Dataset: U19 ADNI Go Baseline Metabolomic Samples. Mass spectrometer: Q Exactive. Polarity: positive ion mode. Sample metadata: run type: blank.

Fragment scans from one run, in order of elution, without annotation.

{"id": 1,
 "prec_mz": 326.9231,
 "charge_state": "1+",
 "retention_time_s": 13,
 "peaks": [[57.9931, 3], [90.9771, 19], [113.8621, 3], [154.1485, 3], [178.8683, 3], [191.0396, 5], [191.0764, 100], [192.0800, 5], [225.8966, 4], [230.8683, 4], [248.8789, 5], [280.9043, 9], [303.9207, 11]]}

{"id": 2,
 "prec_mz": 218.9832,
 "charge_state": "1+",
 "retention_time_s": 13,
 "peaks": [[62.9824, 12], [80.9484, 5], [82.9454, 100], [86.9934, 6], [90.9771, 81], [133.0373, 2], [159.0503, 61], [160.0537, 4], [177.0608, 30], [178.0646, 2], [200.9256, 34], [201.9250, 3], [218.9833, 8]]}

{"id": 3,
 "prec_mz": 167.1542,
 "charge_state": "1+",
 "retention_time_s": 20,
 "peaks": [[84.9602, 100], [102.9706, 21], [118.0350, 2], [120.9809, 10], [125.9864, 5], [128.0193, 8], [143.9966, 8], [146.0297, 4], [167.1541, 26]]}

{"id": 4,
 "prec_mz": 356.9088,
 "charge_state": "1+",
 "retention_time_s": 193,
 "peaks": [[58.0819, 5], [58.8940, 5], [80.9484, 11], [82.9455, 7], [90.9771, 100], [96.9222, 7], [113.9477, 6], [170.9929, 6], [191.0865, 5], [219.0168, 5], [220.9342, 66], [234.0528, 5], [239.9363, 6], [256.9897, 5], [274.0495, 6], [288.9212, 29], [295.7920, 5], [350.6927, 6]]}

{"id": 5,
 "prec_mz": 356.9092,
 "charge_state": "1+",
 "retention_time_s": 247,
 "peaks": [[62.9664, 3], [64.9781, 3], [70.0069, 4], [77.0443, 3], [79.9251, 3], [80.9483, 10], [82.9454, 6], [90.9770, 100], [220.9342, 69], [260.9360, 4], [281.9544, 4], [288.9214, 29], [341.2598, 4]]}

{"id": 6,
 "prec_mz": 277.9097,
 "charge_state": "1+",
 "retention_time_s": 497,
 "peaks": [[57.0705, 2], [90.9771, 100], [91.0547, 2], [97.0655, 2], [124.0871, 6], [149.0233, 6], [164.0941, 2], [170.0725, 2], [202.0446, 2], [219.0566, 18]]}

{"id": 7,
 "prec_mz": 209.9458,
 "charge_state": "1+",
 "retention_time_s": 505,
 "peaks": [[64.0165, 21], [80.9484, 13], [84.9602, 100], [85.9635, 11], [86.9562, 10], [86.9644, 12], [88.9530, 15], [102.9705, 11], [117.9597, 5], [118.0351, 12], [120.9807, 7], [125.9862, 12], [126.9897, 9], [127.9902, 4], [128.0194, 9], [129.9792, 8], [143.9966, 19], [144.9828, 20], [145.0001, 16], [146.0298, 63], [147.0249, 7], [147.0303, 10], [147.9897, 5], [151.0389, 11], [162.9934, 7], [164.0402, 8], [192.1016, 5], [198.9025, 4]]}

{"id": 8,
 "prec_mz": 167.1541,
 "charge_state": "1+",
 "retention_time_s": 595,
 "peaks": [[84.9602, 100], [102.9705, 21], [120.9809, 10], [125.9863, 4], [128.0192, 5], [143.9967, 7], [146.0296, 4], [167.1540, 21]]}
